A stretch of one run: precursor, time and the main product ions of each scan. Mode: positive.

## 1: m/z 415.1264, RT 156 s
mz,intensity
162.0582,100
208.0632,86
163.0613,11
209.0661,9
190.0527,4

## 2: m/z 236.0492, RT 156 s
mz,intensity
162.0586,100
144.0475,15
161.0512,14
134.0644,14
202.0195,11
178.0525,10
220.0308,10
146.0633,9
164.0730,9
233.9845,9

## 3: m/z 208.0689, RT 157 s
mz,intensity
162.0582,100
144.0479,27
134.0634,17
116.0530,14
163.0614,7
148.0426,6
92.0538,2

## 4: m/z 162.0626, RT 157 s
mz,intensity
116.0529,100
144.0478,59
89.0427,36
134.0634,34
107.0529,13
117.0581,11
133.0553,9
106.0690,7
145.0518,6
105.0481,5

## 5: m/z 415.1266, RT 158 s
mz,intensity
162.0582,100
208.0632,56
190.0529,14
163.0612,10
209.0665,6

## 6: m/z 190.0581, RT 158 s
mz,intensity
162.0582,100
144.0483,64
116.0531,44
134.0632,36
148.0417,16
92.0543,12
89.0432,7
163.0606,7
107.0531,5
117.0583,4

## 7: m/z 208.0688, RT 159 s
mz,intensity
162.0582,100
144.0479,27
134.0635,18
116.0531,14
148.0427,8
163.0614,6
92.0536,2

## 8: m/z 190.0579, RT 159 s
mz,intensity
162.0580,100
144.0476,69
116.0527,56
134.0632,40
148.0425,18
92.0532,12
89.0425,9
163.0613,9
106.0696,6
107.0528,5

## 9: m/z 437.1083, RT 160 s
mz,intensity
230.0449,100
162.0582,31
282.0298,19
231.0480,14
208.0634,12
264.0204,7
163.0609,4
283.0344,3
300.0418,3
190.0521,3

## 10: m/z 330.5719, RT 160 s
mz,intensity
162.0581,100
282.0309,37
264.0200,20
256.0512,13
208.0629,13
238.0412,12
163.0611,10
210.0468,9
246.0102,8
220.0307,8

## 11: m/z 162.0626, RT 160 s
mz,intensity
116.0530,100
144.0482,60
89.0427,43
134.0634,37
107.0528,13
117.0581,11
133.0557,7
145.0516,6
106.0687,6
105.0498,5

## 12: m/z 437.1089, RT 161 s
mz,intensity
230.0449,100
162.0583,29
282.0308,18
231.0481,11
208.0630,10
264.0198,8
163.0610,5
246.0106,3
283.0351,3
300.0422,3

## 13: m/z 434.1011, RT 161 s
mz,intensity
230.0451,100
162.0581,62
282.0305,32
208.0631,22
264.0205,15
190.0527,7
163.0621,6
300.0407,5
246.0095,5
283.0337,5

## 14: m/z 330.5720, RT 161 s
mz,intensity
162.0582,100
282.0308,37
264.0205,18
238.0409,14
256.0511,13
208.0633,11
220.0315,9
163.0613,9
210.0470,8
300.0414,8

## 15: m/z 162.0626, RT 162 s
mz,intensity
116.0530,100
144.0484,62
89.0429,45
134.0638,37
107.0531,14
117.0579,10
133.0557,8
145.0510,7
106.0688,7
91.0583,5

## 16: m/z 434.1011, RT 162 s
mz,intensity
230.0451,100
162.0582,54
282.0306,28
208.0634,16
264.0208,12
190.0530,10
163.0611,6
300.0426,6
231.0475,5
246.0109,4

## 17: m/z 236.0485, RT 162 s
mz,intensity
162.0586,100
144.0475,19
228.0556,15
163.0616,14
134.0647,14
116.0537,11
210.0470,10
208.0089,9
220.0294,9
217.9927,9

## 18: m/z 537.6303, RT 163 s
mz,intensity
162.0584,100
453.0620,65
208.0633,60
282.0306,49
190.0530,30
471.0717,25
264.0200,22
454.0657,13
163.0617,10
246.0106,9

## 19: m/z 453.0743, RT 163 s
mz,intensity
282.0300,100
264.0214,46
162.0577,34
245.1899,24
208.0624,20
246.0162,16
283.0359,15
300.0406,14
190.0507,14
86.1006,12

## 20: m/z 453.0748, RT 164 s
mz,intensity
282.0315,100
162.0571,79
245.1880,52
264.0203,38
86.1009,38
208.0640,34
110.0723,20
246.0125,17
238.0401,17
283.0297,16

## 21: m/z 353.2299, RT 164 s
mz,intensity
336.1933,100
165.1053,70
248.1784,43
122.0759,33
294.1827,24
84.0851,18
162.0591,17
249.1640,16
290.1892,16
231.1512,16

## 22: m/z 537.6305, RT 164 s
mz,intensity
162.0580,100
208.0628,66
453.0602,56
282.0309,44
190.0535,32
471.0712,20
328.0357,16
264.0207,14
294.2194,11
454.0630,10

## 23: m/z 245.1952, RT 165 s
mz,intensity
86.1007,100
162.0580,79
144.0470,23
238.0419,22
155.1214,21
210.0464,19
84.0857,16
228.0567,13
202.0206,13
134.0634,12

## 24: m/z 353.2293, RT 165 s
mz,intensity
165.1058,100
336.1932,94
122.0742,76
162.0573,45
248.1782,42
294.1861,26
84.0856,21
110.0735,19
249.1657,19
130.0897,16

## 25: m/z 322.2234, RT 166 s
mz,intensity
278.2258,100
151.1262,88
280.2057,35
235.1832,33
276.2088,22
144.0839,16
162.0579,15
234.2008,13
86.0995,12
279.2229,11

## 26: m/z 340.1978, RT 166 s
mz,intensity
147.0586,100
322.1776,28
121.0789,27
162.0577,20
119.0634,13
86.1011,12
178.0745,10
120.0832,10
278.1486,9
84.0853,8

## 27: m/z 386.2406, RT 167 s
mz,intensity
110.0747,100
340.2258,87
156.0800,71
341.2255,15
342.2397,12
95.0640,12
136.0788,11
84.0857,10
162.0584,9
112.0908,9

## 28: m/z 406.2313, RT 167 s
mz,intensity
259.1673,100
100.0796,75
132.1054,37
215.1418,29
247.1316,24
158.1205,24
138.0577,23
169.1368,17
126.0581,17
144.0686,14

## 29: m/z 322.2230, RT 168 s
mz,intensity
151.1259,100
278.2261,81
280.2040,42
235.1827,39
276.2105,21
279.2279,15
234.1987,13
280.1670,13
152.1292,12
84.0847,9

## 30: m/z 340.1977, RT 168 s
mz,intensity
147.0581,100
121.0797,30
322.1801,16
162.0583,13
163.0897,11
148.0628,10
86.1008,10
119.0666,7
129.1062,7
137.0641,6

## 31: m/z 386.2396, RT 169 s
mz,intensity
110.0747,100
340.2254,71
156.0809,66
84.0860,30
341.2226,15
70.0706,13
166.1013,13
136.0785,13
229.1309,12
116.0735,11

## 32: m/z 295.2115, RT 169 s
mz,intensity
150.0808,100
206.1204,47
107.0528,24
278.1766,22
151.0837,9
161.1103,6
136.0796,5
149.0632,5
102.0948,5
207.1247,4

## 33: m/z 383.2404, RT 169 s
mz,intensity
234.1270,100
284.1640,40
84.0854,38
183.1528,16
110.0750,15
169.0997,13
235.1268,12
260.1063,10
340.2286,8
364.1875,8

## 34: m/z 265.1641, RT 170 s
mz,intensity
177.0589,100
145.0313,76
120.0844,56
221.0592,35
247.0752,30
72.0853,22
149.0640,20
203.0480,18
117.0363,13
146.0353,10

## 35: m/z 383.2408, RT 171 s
mz,intensity
234.1264,100
84.0854,51
284.1630,45
183.1521,22
169.1002,14
235.1303,12
260.1048,10
211.1465,10
110.0749,7
364.1885,7

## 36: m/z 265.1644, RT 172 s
mz,intensity
120.0841,100
221.0580,69
177.0628,47
247.0737,32
203.0488,29
145.0315,28
72.0859,26
116.0744,11
166.0897,11
219.0797,10

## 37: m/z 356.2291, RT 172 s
mz,intensity
110.0751,100
156.0800,57
310.2141,51
95.0642,8
311.2152,8
312.2277,7
83.0658,6
157.0823,6
146.0627,6
84.0853,5

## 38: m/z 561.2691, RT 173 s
mz,intensity
231.0634,100
302.1005,73
203.0683,29
217.1207,19
189.1258,18
373.1358,16
230.0829,14
303.1022,12
132.1062,11
274.1054,10

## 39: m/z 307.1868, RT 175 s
mz,intensity
70.0700,100
112.0909,86
137.0631,40
146.0304,34
110.0745,28
170.0997,25
203.0360,23
221.0472,22
86.1016,20
130.0688,18

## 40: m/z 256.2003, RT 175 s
mz,intensity
238.1834,100
220.1718,62
84.0838,8
221.1763,8
239.1875,8
96.0853,6
225.0598,5
237.1012,4
124.1145,4
108.0846,4

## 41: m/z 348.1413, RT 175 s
mz,intensity
330.1218,100
132.0470,50
244.1108,46
331.1236,16
129.1053,14
248.1405,13
329.1132,11
105.0616,11
136.0788,10
313.0956,8

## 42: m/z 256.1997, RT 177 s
mz,intensity
238.1830,100
220.1722,68
239.1854,13
221.1756,7
108.0844,6
96.0844,5
93.0740,4
122.1002,4
124.1149,4
109.0914,4

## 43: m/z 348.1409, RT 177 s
mz,intensity
330.1216,100
132.0471,46
244.1093,37
248.1427,11
331.1245,11
105.0607,10
329.1163,10
313.0944,7
133.0519,7
129.1073,5

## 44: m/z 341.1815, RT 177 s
mz,intensity
166.0531,100
108.0480,92
297.1465,87
126.0581,61
138.0580,38
122.0636,31
251.1404,22
86.1003,17
170.1192,12
298.1516,11

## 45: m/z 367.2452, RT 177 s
mz,intensity
350.2094,100
179.1209,91
262.1939,29
351.2131,17
348.1326,15
330.1201,14
130.0900,14
304.2043,14
84.0857,13
308.2001,12

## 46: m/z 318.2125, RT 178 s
mz,intensity
102.0952,100
159.1163,70
277.1302,27
170.0619,27
123.1195,24
84.0852,17
128.1102,17
81.0737,13
115.0424,13
231.0789,13

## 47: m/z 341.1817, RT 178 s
mz,intensity
108.0480,100
166.0533,91
297.1464,89
126.0581,67
138.0584,42
122.0633,28
251.1423,26
86.1007,21
170.1209,12
148.0424,10

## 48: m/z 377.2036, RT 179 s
mz,intensity
218.1045,100
117.0579,65
200.0945,37
130.0545,23
99.0485,20
202.1101,20
220.1221,15
137.0624,12
110.0743,12
228.0908,12

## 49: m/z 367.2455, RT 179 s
mz,intensity
179.1206,100
350.2095,93
262.1929,32
308.2002,18
330.1219,17
304.2047,14
351.2139,14
84.0853,14
348.1323,13
130.0893,13

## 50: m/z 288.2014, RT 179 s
mz,intensity
170.0991,100
129.1060,40
216.1043,27
180.0846,23
168.0842,19
130.1254,17
210.0927,15
146.0629,14
171.1024,12
86.1012,12

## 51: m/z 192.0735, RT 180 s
mz,intensity
146.0632,100
128.0529,52
132.0476,10
147.0666,7
118.0683,7
129.0535,5
91.0584,3

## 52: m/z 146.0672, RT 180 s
mz,intensity
128.0529,100
129.0504,32
91.0584,15
105.0477,9
117.0608,8
130.0447,6
118.0665,5
95.0527,5
119.0511,3
77.0426,3

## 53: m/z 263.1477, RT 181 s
mz,intensity
120.0842,100
234.1259,46
116.0732,26
146.0636,16
150.0567,13
121.0879,10
235.1269,10
203.0853,9
103.0573,8
70.0712,7

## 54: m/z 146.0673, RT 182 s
mz,intensity
128.0531,100
129.0497,31
91.0582,15
105.0486,10
117.0599,7
118.0696,7
130.0449,5
95.0537,4
119.0524,4
103.0581,3

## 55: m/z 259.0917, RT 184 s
mz,intensity
188.0843,100
214.0639,89
232.0740,77
170.0737,20
158.0762,16
146.0636,13
215.0600,13
216.0808,12
233.0768,8
189.0863,8

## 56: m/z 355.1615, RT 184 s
mz,intensity
162.0579,100
140.0376,38
112.0426,16
86.1001,14
180.0337,13
163.0618,12
122.0257,11
110.0748,11
84.0856,9
146.0620,8

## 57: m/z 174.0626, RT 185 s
mz,intensity
128.0528,100
146.0630,79
132.0477,46
129.0495,27
91.0582,15
147.0675,14
104.0535,13
118.0687,10
117.0618,6
130.0659,5

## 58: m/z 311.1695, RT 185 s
mz,intensity
136.0426,100
268.1312,18
151.0528,13
84.0854,7
96.0474,7
266.0365,6
137.0458,5
110.0749,5
129.1061,5
220.0346,4

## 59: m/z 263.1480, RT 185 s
mz,intensity
120.0841,100
116.0741,20
261.1624,18
103.0588,17
146.0639,14
121.0886,8
234.1272,7
185.0727,6
70.0690,6
84.0846,5

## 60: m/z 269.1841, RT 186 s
mz,intensity
133.1044,100
107.0894,67
179.1103,60
147.1198,52
105.0737,49
145.1047,48
119.0895,45
93.0741,44
173.1360,43
135.0837,42

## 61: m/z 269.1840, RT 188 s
mz,intensity
133.1044,100
105.0738,66
107.0889,62
179.1097,60
147.1211,50
119.0891,48
95.0894,47
135.0838,46
173.1359,44
93.0736,44

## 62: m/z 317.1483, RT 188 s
mz,intensity
175.0781,100
123.0473,87
149.0624,37
163.0782,20
176.0818,14
137.0639,11
161.0635,9
160.0561,9
130.0889,8
129.1069,7

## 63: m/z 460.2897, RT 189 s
mz,intensity
173.1318,100
147.0798,71
260.1631,37
130.0531,33
201.1257,33
86.1007,27
323.0927,13
259.1003,11
201.0571,9
174.1343,7

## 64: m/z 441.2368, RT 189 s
mz,intensity
357.1832,100
120.0844,50
405.2042,36
264.1246,35
198.0943,33
132.0838,23
246.1145,22
358.1856,18
291.1732,15
311.1766,15

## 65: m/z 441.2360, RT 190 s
mz,intensity
357.1833,100
120.0845,82
198.0942,50
405.2036,42
132.0843,42
264.1261,41
177.0586,33
291.1733,31
246.1156,28
358.1865,24

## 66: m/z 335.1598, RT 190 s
mz,intensity
175.0782,100
123.0475,82
149.0627,32
163.0789,31
207.0668,17
137.0630,16
176.0825,13
193.0896,11
161.0629,9
160.0544,8

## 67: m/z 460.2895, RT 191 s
mz,intensity
133.1048,100
193.1243,49
151.1149,28
211.1358,23
173.1307,20
147.0801,18
147.1197,15
323.0938,14
155.0750,13
222.1140,13

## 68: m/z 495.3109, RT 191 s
mz,intensity
466.2715,100
478.2717,43
421.2132,37
155.1210,36
467.2745,34
452.2553,34
225.0938,28
112.1160,24
350.1769,18
129.1425,17

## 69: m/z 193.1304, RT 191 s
mz,intensity
133.1045,100
105.0738,77
91.0583,45
146.0630,29
131.0889,14
128.0526,12
119.0896,9
147.1196,7
79.0585,6
134.1078,5

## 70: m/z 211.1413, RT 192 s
mz,intensity
133.1041,100
105.0734,64
109.0685,43
91.0583,42
151.1158,37
81.0747,24
147.1197,21
93.0750,19
95.0534,17
109.1049,16

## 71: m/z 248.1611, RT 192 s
mz,intensity
225.0936,100
155.1213,47
112.1156,21
210.0705,14
84.0852,14
133.1051,13
131.0528,11
226.0962,11
107.0530,11
120.0607,10

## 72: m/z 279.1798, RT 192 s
mz,intensity
120.0841,100
103.0589,16
167.1087,11
121.0893,10
84.0858,4
150.0579,4
130.0700,3
86.1017,3
161.0992,3
125.0629,3

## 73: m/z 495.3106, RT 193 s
mz,intensity
466.2712,100
478.2704,41
421.2130,40
155.1211,38
467.2745,36
452.2562,32
112.1158,28
225.0932,27
350.1770,18
129.1422,16

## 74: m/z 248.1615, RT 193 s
mz,intensity
225.0932,100
155.1208,58
112.1151,24
84.0852,17
210.0700,15
226.0967,15
107.0525,14
131.0530,12
91.0583,12
113.0746,11

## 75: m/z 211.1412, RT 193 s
mz,intensity
133.1052,100
105.0723,32
109.0679,31
81.0752,29
91.0577,28
151.1133,23
79.0603,22
155.0733,21
147.1197,15
109.1063,12

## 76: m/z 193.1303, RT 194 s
mz,intensity
133.1044,100
146.0632,86
105.0725,78
91.0572,51
128.0519,39
135.0463,24
131.0890,16
79.0590,11
107.0521,10
105.0482,9

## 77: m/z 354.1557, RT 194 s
mz,intensity
150.0574,100
152.0742,67
84.0852,59
130.0686,53
163.0890,50
143.1204,44
249.1045,32
187.1107,30
120.0832,30
281.1284,28

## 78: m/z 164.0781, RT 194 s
mz,intensity
122.0633,100
118.0681,45
94.0692,38
91.0582,36
104.0532,35
146.0630,25
117.0603,16
119.0517,12
136.0795,10
105.0490,9

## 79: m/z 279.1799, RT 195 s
mz,intensity
86.1009,100
120.0845,95
191.0722,57
163.0800,20
103.0575,15
121.0864,15
69.0748,14
166.0911,12
148.0559,11
84.0841,10

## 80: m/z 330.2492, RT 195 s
mz,intensity
171.1523,100
72.0855,77
84.0843,14
231.1726,14
120.0845,11
199.1469,10
110.0755,9
240.1028,9
268.0966,8
132.1053,8

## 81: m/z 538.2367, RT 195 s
mz,intensity
458.2668,100
206.1203,56
222.1153,46
294.2208,40
191.0717,40
277.1928,37
459.2702,33
302.0705,18
377.2561,17
310.2133,16

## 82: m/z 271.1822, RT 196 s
mz,intensity
107.0530,100
155.1216,46
150.0703,44
112.1157,40
191.0729,34
163.0783,18
165.0941,16
84.0856,16
135.0476,14
113.0746,11

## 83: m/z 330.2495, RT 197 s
mz,intensity
173.1320,100
86.1012,36
171.1529,29
72.0856,23
130.0909,11
110.0753,11
128.1085,11
84.0845,9
129.1053,9
174.1288,8

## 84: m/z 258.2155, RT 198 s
mz,intensity
240.1985,100
222.1881,34
241.2019,12
81.0745,5
223.1912,5
95.0896,4
70.0703,3

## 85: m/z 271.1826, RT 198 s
mz,intensity
107.0527,100
150.0707,59
155.1213,56
191.0733,46
112.1161,41
165.0949,23
84.0847,20
163.0781,19
135.0469,16
113.0740,12

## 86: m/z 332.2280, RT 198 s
mz,intensity
173.1321,100
86.1005,38
128.1095,16
174.1357,12
110.0757,7
84.0842,6
171.1519,5
160.0899,4
136.0797,4
123.0489,4

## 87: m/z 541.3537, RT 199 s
mz,intensity
191.0728,100
458.2652,46
377.2552,34
206.1191,31
459.2683,23
200.1423,21
112.1159,20
116.0742,19
294.2204,19
192.0775,18

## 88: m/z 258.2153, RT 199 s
mz,intensity
240.1984,100
222.1883,40
241.2035,13
81.0746,7
95.0891,5
70.0707,5
223.1921,3
251.0712,3
107.0893,3
121.1055,3

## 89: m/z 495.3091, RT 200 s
mz,intensity
493.2804,100
466.2723,86
265.0879,70
155.1209,53
467.2733,36
421.2117,33
229.2054,30
452.2549,30
112.1159,28
478.2707,28

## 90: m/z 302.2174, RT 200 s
mz,intensity
86.1001,100
143.1209,55
218.1568,35
132.1056,27
102.0961,16
202.1111,15
189.1258,14
245.0833,13
120.0839,13
216.1251,12

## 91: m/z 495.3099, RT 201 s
mz,intensity
493.2815,100
265.0886,70
466.2695,42
155.1209,39
251.0736,21
229.2057,21
478.2722,19
112.1155,18
467.2704,14
100.0800,14

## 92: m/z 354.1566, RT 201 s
mz,intensity
150.0578,100
152.0736,77
225.0895,54
130.0690,53
163.0890,49
248.1403,35
249.1037,28
281.1305,28
275.1221,25
159.0959,24

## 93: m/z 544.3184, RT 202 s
mz,intensity
313.1766,100
279.1732,72
295.1686,65
265.1560,63
86.1005,58
253.1593,57
218.1070,51
211.1460,49
279.1356,47
200.0954,41

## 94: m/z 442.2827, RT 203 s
mz,intensity
206.1205,100
205.1365,17
277.1941,16
207.1237,14
276.2097,13
294.2201,12
107.0530,11
425.2457,10
220.1358,8
223.1469,5

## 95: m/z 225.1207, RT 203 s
mz,intensity
163.0611,100
119.0890,53
162.0581,46
137.0994,33
145.0516,25
91.0580,24
133.1042,17
164.0642,12
117.0723,12
107.0529,10

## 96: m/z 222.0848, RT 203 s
mz,intensity
162.0582,100
107.0528,42
144.0478,16
134.0632,11
206.1203,8
163.0612,7
148.0422,7
116.0531,7
108.0565,3

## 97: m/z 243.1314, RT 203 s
mz,intensity
119.0894,100
137.0993,58
133.1047,30
161.0989,25
179.1099,20
91.0583,16
165.0928,12
117.0735,8
105.0733,8
120.0923,6

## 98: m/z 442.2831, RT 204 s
mz,intensity
206.1205,100
205.1364,18
277.1941,17
207.1236,14
107.0529,12
276.2095,11
294.2198,10
425.2456,8
220.1360,7
72.0857,5

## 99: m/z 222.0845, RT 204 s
mz,intensity
162.0582,100
107.0529,36
144.0476,18
134.0633,11
116.0525,7
206.1203,7
163.0616,6
148.0435,6
108.0556,3

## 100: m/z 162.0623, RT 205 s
mz,intensity
116.0531,100
144.0475,53
89.0431,39
120.0479,15
134.0626,12
117.0561,9
145.0518,7
92.0525,7
107.0518,5
90.0445,5

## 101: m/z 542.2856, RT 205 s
mz,intensity
236.1150,100
313.1778,64
265.1571,57
218.1048,56
279.1723,50
295.1671,47
187.1469,43
200.0945,38
331.1888,37
458.2307,29

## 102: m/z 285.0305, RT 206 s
mz,intensity
108.0481,100
156.0149,93
92.0536,67
130.0202,11
110.0637,10
109.0502,5
157.0172,4
93.0576,4
120.0593,3
132.0157,3

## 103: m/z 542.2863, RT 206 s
mz,intensity
236.1158,100
218.1051,24
313.1774,24
187.1466,22
349.2003,21
279.1732,19
265.1582,16
331.1880,13
200.0947,13
295.1678,12

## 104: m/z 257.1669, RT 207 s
mz,intensity
225.0941,100
251.0726,91
155.1212,85
112.1154,53
84.0844,24
135.0474,23
129.1425,18
226.0966,15
113.0747,15
223.0778,15

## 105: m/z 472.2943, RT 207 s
mz,intensity
236.1309,100
206.1204,87
137.0632,22
235.1468,18
455.2560,17
277.1944,16
237.1340,16
307.2051,16
205.1366,15
306.2199,15

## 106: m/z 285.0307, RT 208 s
mz,intensity
108.0483,100
156.0147,96
92.0536,69
110.0635,10
130.0202,10
120.0588,7
152.0202,6
109.0507,5
157.0177,4
93.0558,4

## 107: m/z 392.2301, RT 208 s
mz,intensity
199.1472,100
98.1005,94
171.1530,44
86.1005,17
155.1208,17
319.1743,17
120.0846,16
200.1503,11
88.0801,9
166.0882,8

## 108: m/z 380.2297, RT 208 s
mz,intensity
187.1473,100
142.1259,17
86.1007,16
101.0754,9
188.1507,7
143.1225,7
120.0846,6
166.0896,3
215.1443,3
74.0649,3

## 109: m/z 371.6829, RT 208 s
mz,intensity
110.0752,100
217.1363,98
153.0691,57
245.1313,39
120.0845,32
181.0639,21
70.0702,17
139.0541,17
111.0597,15
86.1012,14

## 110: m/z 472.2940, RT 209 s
mz,intensity
236.1308,100
206.1204,95
137.0630,25
235.1465,21
307.2042,17
277.1940,15
237.1342,15
455.2555,15
306.2204,14
205.1358,14

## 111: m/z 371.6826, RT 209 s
mz,intensity
110.0750,100
217.1360,93
153.0695,57
245.1311,38
120.0841,29
70.0705,24
86.1008,16
218.1405,15
139.0544,15
170.0953,15

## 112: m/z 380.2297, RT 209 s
mz,intensity
187.1467,100
86.1010,22
142.1255,21
188.1512,12
101.0749,9
120.0840,7
166.0891,7
143.1222,6
215.1418,6
136.0796,4

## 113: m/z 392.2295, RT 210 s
mz,intensity
319.1743,100
199.1465,82
98.0999,60
171.1529,27
120.0848,25
86.1007,23
320.1781,20
235.1181,20
155.1225,18
88.0801,11

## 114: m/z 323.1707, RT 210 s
mz,intensity
164.0736,100
136.0786,43
124.0792,30
182.0845,19
165.0768,8
120.0843,7
96.0849,6
86.1006,5
137.0823,4
121.1053,4

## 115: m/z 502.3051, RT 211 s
mz,intensity
236.1307,100
137.0633,21
235.1470,18
307.2052,18
237.1334,16
306.2202,16
324.2301,14
485.2667,11
250.1461,7
253.1580,6

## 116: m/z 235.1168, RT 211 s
mz,intensity
191.0843,100
147.0952,52
173.0748,36
217.1013,28
161.1113,22
145.0793,22
189.1068,17
118.0688,11
137.0660,10
146.0872,8

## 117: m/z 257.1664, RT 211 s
mz,intensity
225.0940,100
251.0729,85
155.1210,68
112.1154,60
135.0467,23
107.0527,21
129.1415,19
84.0848,18
223.0769,17
226.0968,15

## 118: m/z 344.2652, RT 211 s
mz,intensity
86.1008,100
185.1670,55
183.0548,32
72.0856,24
182.0520,22
209.0338,21
208.0300,20
184.0492,18
245.1901,18
137.0624,13

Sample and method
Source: Mus musculus
Acquired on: impact
Sample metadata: treatment: Trypanosoma cruzi infection (CL+Luc); infection phase: post; extract: 50% methanol; time: day 35 post-infection; health: Chagas disease (infected); method: LC-MS C18 positive ESI, maXis Impact; latitude and longitude as deposited: 32.84 N, 117.26 W; material: feces
